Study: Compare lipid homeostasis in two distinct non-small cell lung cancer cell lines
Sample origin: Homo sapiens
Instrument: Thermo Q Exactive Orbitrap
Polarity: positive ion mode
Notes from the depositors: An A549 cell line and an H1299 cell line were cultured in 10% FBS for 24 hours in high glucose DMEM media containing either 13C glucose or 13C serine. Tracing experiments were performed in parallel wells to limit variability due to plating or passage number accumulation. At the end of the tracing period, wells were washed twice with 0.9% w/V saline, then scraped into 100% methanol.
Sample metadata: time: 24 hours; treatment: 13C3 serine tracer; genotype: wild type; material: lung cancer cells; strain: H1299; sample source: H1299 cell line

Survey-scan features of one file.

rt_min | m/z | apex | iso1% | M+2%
13.97 | 550.2174 | 2.5e5 | - | -
13.97 | 1607.2209 | 2.3e5 | 119 | -
13.97 | 1489.1384 | 2.2e5 | - | -
13.97 | 871.6201 | 2.2e5 | - | -
13.97 | 1482.1750 | 2.2e5 | - | -
13.97 | 657.6028 | 2.0e5 | - | -
13.97 | 864.7655 | 1.9e5 | - | -
13.97 | 657.2349 | 1.9e5 | - | -
13.98 | 1220.3460 | 6.3e5 | 82 | -
13.98 | 660.5407 | 4.0e5 | - | -
13.98 | 1582.2133 | 3.6e5 | 73 | -
13.99 | 539.4970 | 4.0e5 | - | -
13.99 | 1454.0969 | 2.9e5 | 63 | -
13.99 | 1565.1716 | 1.9e5 | - | -
13.99 | 716.5605 | 1.7e5 | - | -
14.00 | 828.6416 | 1.1e6 | - | -
14.00 | 973.7756 | 7.8e5 | - | -
14.00 | 802.5754 | 7.2e5 | - | -
14.00 | 936.6481 | 6.0e5 | 55 | -
14.00 | 809.6244 | 3.8e5 | - | -
14.00 | 611.5397 | 3.2e5 | - | -
14.00 | 692.5223 | 2.4e5 | - | -
14.00 | 690.5428 | 1.8e5 | - | -
14.01 | 688.1988 | 4.1e5 | 59 | -
14.01 | 1490.1886 | 3.7e5 | - | -
14.01 | 1525.2298 | 3.4e5 | 70 | -
14.01 | 1149.7997 | 2.4e5 | - | -
14.02 | 851.6340 | 1.7e6 | 42 | -
14.02 | 705.6136 | 7.6e5 | 50 | -
14.02 | 798.6570 | 2.1e5 | - | -
14.03 | 572.4883 | 6.2e5 | 42 | -
14.03 | 1533.2035 | 4.6e5 | - | -
14.03 | 605.3153 | 4.5e5 | 35 | -
14.03 | 1197.7977 | 3.3e5 | - | -
14.03 | 1520.1997 | 3.2e5 | - | -
14.03 | 781.5558 | 2.4e5 | - | -
14.03 | 1075.8974 | 2.1e5 | - | -
14.04 | 808.6204 | 7.0e5 | - | -
14.04 | 1492.2043 | 6.4e5 | 87 | -
14.04 | 696.6498 | 5.3e5 | 53 | -
14.04 | 806.5692 | 4.2e5 | - | -
14.04 | 784.5609 | 3.5e5 | - | -
14.04 | 1491.1936 | 3.4e5 | - | -
14.04 | 579.5347 | 3.2e5 | - | -
14.04 | 1004.9723 | 3.1e5 | - | -
14.04 | 975.7855 | 3.0e5 | - | -
14.04 | 685.6347 | 1.7e5 | - | -
14.04 | 704.5594 | 1.6e6 | 64 | -
14.04 | 580.4084 | 5.0e5 | - | -
14.04 | 588.9121 | 4.6e5 | 97 | -
14.05 | 1108.7722 | 1.6e6 | 59 | 40
14.05 | 1175.8150 | 1.1e6 | 77 | 56
14.05 | 793.5540 | 7.5e5 | - | -
14.05 | 872.7700 | 6.5e5 | - | -
14.05 | 958.7191 | 6.0e5 | 75 | 58
14.05 | 608.5249 | 4.2e5 | - | -
14.05 | 579.4052 | 4.2e5 | - | -
14.05 | 731.5680 | 3.2e5 | - | -
14.05 | 1130.7539 | 2.8e5 | 84 | 56
14.05 | 899.6471 | 2.4e5 | - | -
14.05 | 1522.1578 | 2.3e5 | 99 | -
14.05 | 1090.7627 | 2.2e5 | 81 | -
14.05 | 551.3096 | 2.2e5 | - | -
14.06 | 823.6013 | 1.3e6 | - | -
14.06 | 607.3912 | 8.9e5 | 47 | -
14.06 | 870.6006 | 7.1e5 | 50 | 59
14.06 | 682.4870 | 6.5e5 | - | -
14.06 | 1558.2149 | 5.8e5 | 64 | -
14.06 | 629.5505 | 4.8e5 | 56 | -
14.06 | 974.7413 | 3.7e5 | - | -
14.06 | 1546.2164 | 3.1e5 | 114 | -
14.06 | 1198.8010 | 3.0e5 | - | -
14.06 | 748.9813 | 2.7e5 | 109 | -
14.06 | 1494.2118 | 2.5e5 | - | -
14.06 | 1212.8943 | 1.8e5 | - | -
14.07 | 755.5789 | 1.6e6 | 54 | -
14.07 | 734.5708 | 1.1e6 | - | -
14.07 | 1342.9281 | 7.9e5 | 92 | 57
14.07 | 954.7234 | 3.6e5 | 83 | 66
14.07 | 635.5396 | 2.9e5 | - | -
14.07 | 722.5105 | 2.6e5 | - | -
14.07 | 1236.9850 | 2.0e5 | - | -
14.07 | 1589.1716 | 1.8e5 | - | -
14.08 | 566.5505 | 1.5e6 | 46 | 23
14.08 | 550.5466 | 6.5e5 | - | -
14.08 | 588.4104 | 5.2e5 | - | -
14.08 | 846.6385 | 4.3e5 | 42 | -
14.08 | 731.4910 | 3.6e5 | - | -
14.08 | 579.9069 | 2.9e5 | - | -
14.08 | 1095.8900 | 2.6e5 | - | -
14.08 | 858.6214 | 2.6e5 | - | -
14.08 | 701.4092 | 2.5e5 | - | -
14.08 | 874.7769 | 1.8e5 | - | -
14.09 | 1116.7774 | 1.3e6 | 68 | 46
14.09 | 793.5700 | 6.9e5 | - | -
14.09 | 972.7326 | 6.4e5 | - | -
14.09 | 630.6181 | 5.7e5 | 60 | -
14.09 | 790.5749 | 5.4e5 | 56 | -
14.09 | 648.6286 | 4.3e5 | - | -
14.09 | 1154.8589 | 3.4e5 | - | -
14.09 | 596.5249 | 3.0e5 | - | -
14.09 | 632.6251 | 2.6e5 | - | -
14.09 | 703.5745 | 2.3e5 | - | -
14.09 | 650.6359 | 2.2e5 | - | -
14.09 | 662.6169 | 2.1e5 | - | -
14.09 | 1199.8056 | 2.1e5 | - | -
14.10 | 740.5593 | 9.8e5 | 53 | -
14.10 | 782.6509 | 6.7e5 | 59 | 48
14.10 | 551.5506 | 5.6e5 | - | -
14.10 | 735.5740 | 4.9e5 | - | -
14.10 | 840.5879 | 3.3e5 | - | -
14.10 | 687.4420 | 3.3e5 | - | -
14.10 | 1117.9810 | 3.0e5 | - | -
14.10 | 817.5542 | 2.6e5 | - | -
14.10 | 937.8617 | 2.1e5 | - | -
14.10 | 900.6493 | 1.9e5 | - | -
14.10 | 850.5729 | 1.9e5 | - | -
14.11 | 756.6348 | 1.7e6 | 52 | 26
14.11 | 1156.7697 | 1.7e6 | 66 | 59
14.11 | 798.6279 | 1.7e6 | - | -
14.11 | 721.5070 | 4.8e5 | - | -
14.11 | 873.7735 | 4.4e5 | - | -
14.11 | 890.7816 | 2.4e5 | - | -
14.11 | 742.5370 | 2.2e5 | - | -
14.11 | 1528.1088 | 2.0e5 | 100 | -
14.11 | 927.8202 | 1.9e5 | - | -
14.11 | 624.2361 | 9.3e5 | 59 | 31
14.11 | 871.6150 | 2.6e5 | - | -
14.11 | 1498.1591 | 2.4e5 | - | -
14.11 | 731.5792 | 2.1e5 | - | -
14.11 | 686.5566 | 2.0e5 | - | -
14.11 | 649.6322 | 1.9e5 | - | -
14.11 | 1539.1545 | 1.8e5 | - | -
14.12 | 799.7484 | 2.2e5 | - | -
14.13 | 611.5397 | 6.8e5 | 45 | -
14.13 | 767.6321 | 4.7e5 | 73 | -
14.14 | 541.4823 | 4.0e5 | 32 | -
14.14 | 790.5150 | 2.6e5 | - | -
14.14 | 531.4623 | 2.3e5 | - | -
14.14 | 796.5235 | 2.0e5 | - | -
14.14 | 1591.1869 | 1.9e5 | - | -
14.14 | 690.5430 | 1.9e5 | - | -
14.15 | 872.6373 | 1.6e6 | - | -
14.15 | 847.6249 | 1.3e6 | - | -
14.15 | 816.6915 | 9.6e5 | 55 | -
14.15 | 802.5760 | 8.0e5 | 64 | -
14.15 | 793.7028 | 6.6e5 | - | -
14.15 | 1504.1121 | 4.9e5 | 108 | 80
14.15 | 563.4645 | 4.2e5 | 48 | -
14.15 | 1530.1261 | 4.2e5 | 66 | 68
14.15 | 914.9285 | 3.5e5 | - | -
14.15 | 1524.1926 | 3.3e5 | - | -
14.15 | 1514.1528 | 3.2e5 | 131 | -
14.15 | 807.6349 | 3.1e5 | - | -
14.15 | 805.6473 | 2.5e5 | - | -
14.15 | 891.7861 | 2.3e5 | 82 | -
14.15 | 679.5874 | 2.1e5 | - | -
14.15 | 738.5431 | 2.1e5 | - | -
14.15 | 910.6298 | 2.0e5 | - | -
14.15 | 895.6228 | 1.9e5 | - | -
14.16 | 816.5876 | 9.7e5 | 53 | -
14.16 | 846.5995 | 3.0e5 | - | -
14.16 | 956.8615 | 3.0e5 | - | -
14.16 | 637.5550 | 2.6e5 | - | -
14.16 | 1237.9872 | 2.2e5 | 74 | -
14.16 | 922.8574 | 2.0e5 | - | -
14.17 | 805.5789 | 2.2e5 | - | -
14.17 | 988.7298 | 2.2e5 | 82 | -
14.17 | 929.8274 | 1.8e5 | - | -
14.17 | 621.5918 | 9.1e5 | 46 | -
14.17 | 580.5932 | 8.5e5 | - | -
14.17 | 598.6038 | 7.0e5 | - | -
14.17 | 752.6384 | 6.6e5 | - | -
14.17 | 874.6458 | 6.4e5 | - | -
14.17 | 608.6089 | 2.2e5 | - | -
14.18 | 938.6632 | 9.6e5 | 58 | 23
14.18 | 798.7449 | 7.8e5 | - | -
14.18 | 921.8553 | 7.5e5 | - | -
14.18 | 1540.1683 | 2.7e5 | 113 | -
14.18 | 527.5158 | 2.5e5 | - | -
14.18 | 716.6336 | 2.3e5 | - | -
14.18 | 1582.2157 | 1.9e5 | 83 | -
14.19 | 532.4393 | 1.2e6 | 30 | -
14.19 | 697.3652 | 1.0e6 | 37 | -
14.19 | 784.6213 | 8.2e5 | 70 | -
14.19 | 767.5776 | 8.0e5 | - | -
14.19 | 842.6033 | 6.0e5 | 66 | -
14.19 | 848.6286 | 4.6e5 | - | -
14.19 | 629.5504 | 3.5e5 | - | -
14.19 | 1500.1287 | 3.3e5 | - | -
14.19 | 894.6196 | 2.9e5 | - | -
14.19 | 869.6053 | 2.4e5 | - | -
14.19 | 891.6567 | 2.2e5 | - | -
14.19 | 868.6041 | 2.1e5 | - | -
14.19 | 1499.1242 | 2.1e5 | - | -
14.19 | 828.5888 | 1.9e5 | - | -
14.19 | 866.5862 | 1.7e5 | - | -
14.20 | 873.6411 | 1.3e6 | - | -
14.20 | 609.5924 | 3.8e5 | - | -
14.20 | 743.6226 | 1.8e5 | - | -
14.20 | 881.7567 | 1.7e5 | - | -
14.21 | 882.7602 | 2.2e5 | - | -
14.21 | 692.5223 | 2.0e5 | - | -
14.21 | 917.9394 | 1.8e5 | - | -
14.22 | 537.5239 | 1.6e6 | 46 | -
14.22 | 551.5504 | 8.0e5 | 44 | -
14.22 | 756.5812 | 7.5e5 | - | -
14.22 | 739.5696 | 7.3e5 | 52 | -
14.22 | 808.6207 | 6.6e5 | - | -
14.22 | 1080.8395 | 1.8e5 | - | -
14.23 | 876.6500 | 1.8e6 | 54 | -
14.23 | 784.5266 | 3.7e5 | - | -
14.23 | 1526.1436 | 3.2e5 | - | -
14.23 | 565.5664 | 2.4e5 | 45 | -
14.23 | 610.5955 | 1.9e5 | - | -
14.23 | 904.8332 | 1.8e5 | - | -
14.23 | 1278.9587 | 1.8e5 | - | -
14.24 | 1492.1308 | 8.1e5 | 136 | -
14.24 | 1086.3237 | 3.0e5 | 77 | 78
14.24 | 1568.1946 | 2.5e5 | - | -
14.24 | 1524.1336 | 2.1e5 | - | -
14.24 | 657.6026 | 1.9e5 | - | -
14.24 | 1626.2415 | 6.9e5 | - | -
14.24 | 1516.1236 | 4.5e5 | 46 | 87
14.24 | 893.7778 | 4.3e5 | 57 | -
14.25 | 845.6238 | 7.2e5 | - | -
14.25 | 717.5620 | 6.9e5 | - | -
14.25 | 1550.2078 | 5.7e5 | 80 | 57
14.25 | 1556.1597 | 5.0e5 | - | -
14.25 | 1558.1692 | 4.5e5 | 55 | -
14.25 | 1584.2329 | 4.3e5 | 95 | -
14.25 | 1600.2220 | 4.2e5 | 111 | -
14.25 | 846.6682 | 3.9e5 | - | -
14.25 | 1525.1393 | 3.4e5 | - | -
14.25 | 550.2172 | 2.7e5 | - | -
14.25 | 1542.1823 | 2.3e5 | - | -
14.25 | 1515.1177 | 1.9e5 | - | -
14.25 | 647.5717 | 1.9e5 | - | -
14.27 | 1610.2475 | 7.8e5 | 98 | 53
14.27 | 792.6604 | 2.3e5 | - | -
14.28 | 826.5719 | 1.3e6 | 55 | 18
14.28 | 844.6202 | 1.1e6 | - | -
14.28 | 567.4978 | 9.4e5 | 37 | -
14.28 | 818.5660 | 8.1e5 | 64 | -
14.28 | 655.5657 | 4.7e5 | - | -
14.28 | 1557.1622 | 4.6e5 | - | -
14.28 | 1566.1837 | 3.0e5 | 130 | -
14.28 | 1584.1905 | 2.9e5 | 102 | -
14.28 | 899.6489 | 2.7e5 | - | -
14.28 | 1204.9043 | 2.6e5 | - | -
14.28 | 1587.2038 | 2.5e5 | - | -
14.28 | 800.1066 | 2.1e5 | - | -
14.28 | 847.6681 | 1.8e5 | - | -
14.29 | 716.5589 | 1.6e6 | - | -
14.29 | 743.4735 | 1.0e6 | 99 | -
14.29 | 589.4800 | 8.7e5 | - | -
14.29 | 1627.2451 | 7.3e5 | - | -
14.29 | 590.4834 | 5.4e5 | - | -
14.29 | 811.0991 | 4.5e5 | - | -
14.29 | 1598.2082 | 3.4e5 | 110 | -
14.29 | 734.9705 | 2.6e5 | 96 | -
14.29 | 703.5744 | 2.0e5 | - | -
14.30 | 1297.3636 | 3.0e5 | - | -
14.30 | 1575.2129 | 2.9e5 | - | -
14.30 | 679.5875 | 2.4e5 | - | -
14.30 | 750.5433 | 2.3e5 | - | -
14.31 | 512.1971 | 4.0e5 | - | -
14.31 | 928.7080 | 4.0e5 | 82 | 63
14.31 | 968.7012 | 3.6e5 | - | -
14.31 | 892.6015 | 3.0e5 | - | -
14.31 | 820.5729 | 2.9e5 | - | -
14.31 | 1560.1874 | 2.5e5 | - | -
14.31 | 1485.9403 | 2.2e5 | - | -
14.31 | 766.5744 | 1.7e6 | 49 | -
14.31 | 812.6021 | 1.1e6 | - | -
14.31 | 949.7286 | 6.1e5 | - | -
14.31 | 1294.3649 | 4.1e5 | 94 | -
14.31 | 1652.2571 | 3.7e5 | 112 | -
14.31 | 1548.1945 | 2.6e5 | 85 | -
14.31 | 604.6024 | 2.6e5 | - | -
14.31 | 868.5571 | 2.5e5 | - | -
14.32 | 806.6056 | 6.2e5 | 49 | -
14.32 | 833.6499 | 4.5e5 | 76 | -
14.32 | 514.2858 | 2.6e5 | - | -
14.32 | 632.5690 | 2.3e5 | - | -
14.32 | 809.6251 | 2.1e5 | - | -
14.33 | 1122.7881 | 6.2e5 | - | -
14.33 | 1562.2018 | 2.3e5 | - | -
14.34 | 780.5908 | 1.3e6 | - | -
14.34 | 794.5682 | 8.4e5 | 67 | -
14.34 | 692.6341 | 3.3e5 | - | -
14.35 | 1602.2413 | 1.6e6 | 84 | 45
14.35 | 1628.2558 | 5.5e5 | 120 | 61
14.35 | 581.5503 | 3.6e5 | - | -
14.35 | 791.5631 | 2.5e5 | - | -
14.35 | 1298.3628 | 2.4e5 | - | -
14.35 | 563.5393 | 2.4e5 | - | -
14.35 | 832.5844 | 2.2e5 | - | -
14.35 | 791.6581 | 2.0e5 | - | -
14.35 | 765.5848 | 1.9e5 | - | -
14.36 | 630.6181 | 8.7e5 | 61 | 64
14.36 | 828.6917 | 8.0e5 | 61 | 65
14.36 | 648.6289 | 7.9e5 | 45 | 41
14.36 | 861.7744 | 5.7e5 | - | -
14.36 | 1339.8835 | 5.5e5 | 65 | 54
14.36 | 1123.7918 | 5.1e5 | 59 | -
14.36 | 589.4181 | 4.4e5 | 42 | -
14.36 | 761.6535 | 3.6e5 | - | -
14.36 | 631.5657 | 3.3e5 | - | -
14.36 | 998.7290 | 2.7e5 | - | -
14.36 | 1362.8704 | 2.0e5 | - | -
14.36 | 842.6439 | 1.9e5 | - | -
14.37 | 661.4392 | 1.2e6 | 106 | -
14.37 | 824.1068 | 3.0e5 | - | -
14.37 | 820.5850 | 3.0e5 | 66 | -
14.37 | 666.6394 | 2.4e5 | - | -
14.37 | 838.7853 | 2.4e5 | - | -
14.37 | 872.6847 | 2.1e5 | - | -
14.37 | 612.1815 | 2.0e5 | - | -
14.37 | 718.5381 | 2.0e5 | - | -
14.38 | 938.6627 | 6.9e5 | - | -
14.38 | 752.6393 | 4.9e5 | - | -
14.38 | 784.6215 | 4.6e5 | - | -
14.38 | 641.5136 | 3.7e5 | - | -
14.38 | 742.5745 | 3.5e5 | - | -
14.38 | 589.9198 | 2.5e5 | - | -
14.38 | 837.1152 | 2.4e5 | - | -
14.38 | 592.5666 | 2.4e5 | - | -
14.38 | 693.6374 | 1.9e5 | - | -
14.39 | 785.5890 | 9.3e5 | - | -
14.39 | 997.7265 | 6.3e5 | - | -
14.39 | 681.4353 | 4.0e5 | 95 | -
14.39 | 870.6355 | 2.6e5 | - | -
14.39 | 1148.8041 | 2.4e5 | - | -
14.39 | 580.4127 | 2.3e5 | - | -
14.39 | 690.6476 | 2.2e5 | - | -
14.39 | 780.6623 | 2.0e5 | - | -
14.39 | 531.4623 | 1.8e5 | - | -
14.40 | 860.7703 | 6.9e5 | - | -
14.40 | 852.5885 | 4.9e5 | 49 | -
14.40 | 683.4523 | 2.9e5 | 96 | -
14.40 | 663.4954 | 2.7e5 | - | -
14.40 | 873.6193 | 2.7e5 | - | -
14.40 | 791.5785 | 2.5e5 | - | -
14.40 | 657.6032 | 2.5e5 | - | -
14.40 | 846.7544 | 2.0e5 | - | -
14.41 | 796.6651 | 1.0e6 | 59 | 56
14.41 | 689.6445 | 2.9e5 | - | -
14.41 | 785.6260 | 2.4e5 | - | -
14.41 | 597.5448 | 1.8e5 | - | -
14.42 | 947.8797 | 1.8e6 | - | -
14.42 | 909.9119 | 1.2e6 | - | -
14.42 | 593.5137 | 9.8e5 | 52 | -
14.42 | 954.8492 | 7.4e5 | - | -
14.42 | 579.5345 | 7.4e5 | 55 | -
14.42 | 912.9222 | 5.7e5 | - | -
14.42 | 949.8865 | 4.7e5 | - | -
14.42 | 1004.9716 | 3.0e5 | - | -
14.42 | 895.5765 | 2.1e5 | - | -
14.42 | 806.5678 | 2.0e5 | - | -
14.42 | 851.7891 | 1.9e5 | - | -
14.42 | 685.6345 | 1.8e5 | - | -
14.42 | 743.5781 | 1.8e5 | - | -
14.43 | 773.6532 | 1.3e6 | 50 | 21
14.43 | 781.5796 | 7.4e5 | 31 | -
14.43 | 745.7078 | 6.2e5 | 54 | -
14.43 | 819.5704 | 2.9e5 | - | -
14.43 | 631.4699 | 2.2e5 | - | -
14.43 | 706.5382 | 1.8e5 | - | -
14.44 | 844.5837 | 6.7e5 | 50 | -
14.44 | 872.6167 | 4.2e5 | - | -
14.44 | 790.5596 | 2.8e5 | - | -
14.44 | 812.6042 | 2.7e5 | - | -
14.44 | 831.6636 | 2.4e5 | - | -
14.44 | 874.6239 | 2.1e5 | - | -
14.44 | 957.8648 | 2.0e5 | - | -
14.44 | 936.6452 | 1.8e5 | - | -
14.45 | 911.9187 | 7.6e5 | - | -
14.45 | 894.5728 | 2.2e5 | - | -
14.45 | 948.8833 | 1.0e6 | - | -
14.45 | 955.8534 | 4.7e5 | - | -
14.45 | 891.7924 | 3.9e5 | - | -
14.45 | 860.6377 | 2.2e5 | - | -
14.46 | 792.5900 | 1.5e6 | 51 | -
14.46 | 778.6557 | 7.2e5 | 45 | -
14.46 | 811.6417 | 2.6e5 | - | -
14.46 | 918.9428 | 2.4e5 | - | -
14.46 | 686.2006 | 2.0e5 | - | -
14.46 | 902.6716 | 1.9e5 | - | -
14.47 | 634.5404 | 1.6e6 | 41 | 8
14.47 | 888.6492 | 1.3e6 | 64 | -
14.47 | 617.5138 | 2.9e5 | - | -
14.47 | 599.5035 | 1.8e5 | - | -
14.48 | 805.5942 | 1.0e6 | - | -
14.48 | 848.6152 | 8.9e5 | 39 | 42
14.48 | 886.7751 | 4.8e5 | - | -
14.48 | 517.4467 | 4.5e5 | - | -
14.48 | 821.6497 | 4.2e5 | - | -
14.48 | 738.6245 | 1.8e5 | - | -
14.49 | 572.5248 | 5.7e5 | 49 | -
